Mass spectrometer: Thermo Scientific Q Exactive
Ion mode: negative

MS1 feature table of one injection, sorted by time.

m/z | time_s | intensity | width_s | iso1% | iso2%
314.142 | 165 | 7.2e5 | 2 | - | -
640.403 | 165 | 6.9e5 | 4 | 64 | -
797.532 | 165 | 5.6e5 | 9 | - | -
217.042 | 165 | 5.5e5 | 4 | - | -
447.132 | 165 | 4.3e5 | 5 | - | -
817.500 | 165 | 4.0e5 | 2 | - | -
495.330 | 165 | 3.7e5 | 3 | - | -
222.059 | 165 | 3.7e5 | 2 | - | -
151.040 | 165 | 1.5e5 | 2 | - | -
450.206 | 166 | 4.8e5 | 3 | - | -
351.218 | 166 | 4.7e5 | 7 | - | -
313.238 | 166 | 4.3e5 | 2 | - | -
279.029 | 166 | 4.0e5 | 3 | - | -
793.502 | 166 | 3.7e5 | 7 | - | -
414.295 | 166 | 3.6e5 | 3 | - | -
262.619 | 166 | 3.4e5 | 3 | - | -
77.933 | 166 | 1.9e5 | 5 | - | -
297.614 | 166 | 1.8e5 | 2 | - | -
264.636 | 166 | 7.2e5 | 3 | - | -
697.569 | 166 | 5.0e5 | 3 | - | -
223.133 | 166 | 4.7e5 | 2 | - | -
579.388 | 166 | 4.6e5 | 2 | - | -
483.332 | 166 | 4.5e5 | 3 | - | -
242.122 | 166 | 3.9e5 | 3 | - | -
479.319 | 166 | 3.6e5 | 9 | - | -
82.497 | 166 | 1.2e5 | 2 | - | -
410.222 | 166 | 6.7e5 | 5 | - | -
497.348 | 166 | 6.4e5 | 3 | - | -
100.737 | 166 | 6.1e5 | 6 | - | -
555.317 | 166 | 5.3e5 | 6 | - | -
436.243 | 166 | 4.1e5 | 5 | - | -
171.012 | 166 | 3.8e5 | 2 | - | -
412.343 | 166 | 3.8e5 | 6 | - | -
481.315 | 166 | 3.3e5 | 4 | - | -
186.103 | 166 | 1.4e5 | 2 | - | -
479.337 | 167 | 6.2e5 | 4 | - | -
337.167 | 167 | 5.2e5 | 4 | - | -
547.293 | 167 | 4.4e5 | 7 | - | -
349.203 | 167 | 1.8e5 | 2 | - | -
94.083 | 167 | 1.5e5 | 5 | - | -
298.046 | 167 | 1.2e5 | 4 | - | -
190.014 | 167 | 4.5e5 | 6 | - | -
164.035 | 167 | 3.6e5 | 5 | - | -
330.138 | 167 | 3.1e5 | 5 | - | -
122.037 | 167 | 1.9e5 | 5 | - | -
185.012 | 167 | 1.3e5 | 3 | - | -
159.102 | 167 | 1.2e5 | 5 | - | -
279.614 | 167 | 6.5e5 | 8 | - | -
184.025 | 167 | 6.1e5 | 8 | - | -
167.034 | 167 | 5.6e5 | 4 | - | -
326.187 | 167 | 4.2e5 | 7 | - | -
241.217 | 167 | 3.9e5 | 2 | - | -
509.347 | 167 | 3.4e5 | 4 | - | -
285.206 | 167 | 3.3e5 | 4 | - | -
216.106 | 167 | 3.3e5 | 2 | - | -
110.024 | 168 | 4.4e5 | 4 | - | -
96.045 | 168 | 4.3e5 | 6 | - | -
97.450 | 168 | 4.2e5 | 5 | - | -
135.971 | 168 | 3.9e5 | 10 | - | -
108.021 | 168 | 2.9e5 | 4 | - | -
335.222 | 168 | 1.6e5 | 7 | - | -
199.134 | 168 | 1.4e5 | 4 | - | -
112.971 | 168 | 6.4e5 | 8 | - | -
468.159 | 168 | 5.9e5 | 3 | - | -
519.202 | 168 | 5.3e5 | 4 | - | -
202.035 | 168 | 4.4e5 | 5 | - | -
256.101 | 168 | 4.3e5 | 4 | - | -
586.512 | 168 | 3.6e5 | 5 | - | -
283.155 | 168 | 3.2e5 | 3 | - | -
283.113 | 168 | 1.7e5 | 7 | - | -
359.206 | 168 | 1.6e5 | 5 | - | -
798.535 | 168 | 3.3e5 | 8 | - | -
261.070 | 168 | 3.1e5 | 2 | - | -
415.138 | 168 | 1.6e5 | 3 | - | -
267.090 | 168 | 4.0e5 | 14 | - | -
100.933 | 168 | 2.9e5 | 5 | - | -
195.138 | 168 | 1.7e5 | 3 | - | -
337.215 | 168 | 1.7e5 | 4 | - | -
577.374 | 169 | 5.1e5 | 4 | - | -
298.246 | 169 | 3.8e5 | 5 | - | -
188.035 | 169 | 3.8e5 | 3 | - | -
827.399 | 169 | 3.6e5 | 4 | - | -
639.501 | 169 | 3.4e5 | 2 | - | -
472.881 | 169 | 2.5e5 | 2 | - | -
288.619 | 169 | 2.1e5 | 8 | - | -
271.076 | 169 | 1.5e5 | 3 | - | -
116.920 | 169 | 1.2e5 | 5 | - | -
314.078 | 169 | 1.0e5 | 2 | - | -
313.119 | 169 | 3.9e5 | 8 | - | -
287.611 | 169 | 3.3e5 | 3 | - | -
751.459 | 169 | 3.1e5 | 2 | - | -
130.087 | 169 | 3.1e5 | 2 | - | -
93.034 | 169 | 3.1e5 | 10 | - | -
361.478 | 169 | 2.5e5 | 5 | - | -
401.328 | 169 | 2.4e5 | 2 | - | -
280.115 | 169 | 1.3e5 | 2 | - | -
229.007 | 169 | 9.2e4 | 2 | - | -
153.092 | 169 | 8.0e4 | 8 | - | -
277.155 | 169 | 7.3e5 | 4 | 11 | -
457.185 | 169 | 6.5e5 | 5 | - | -
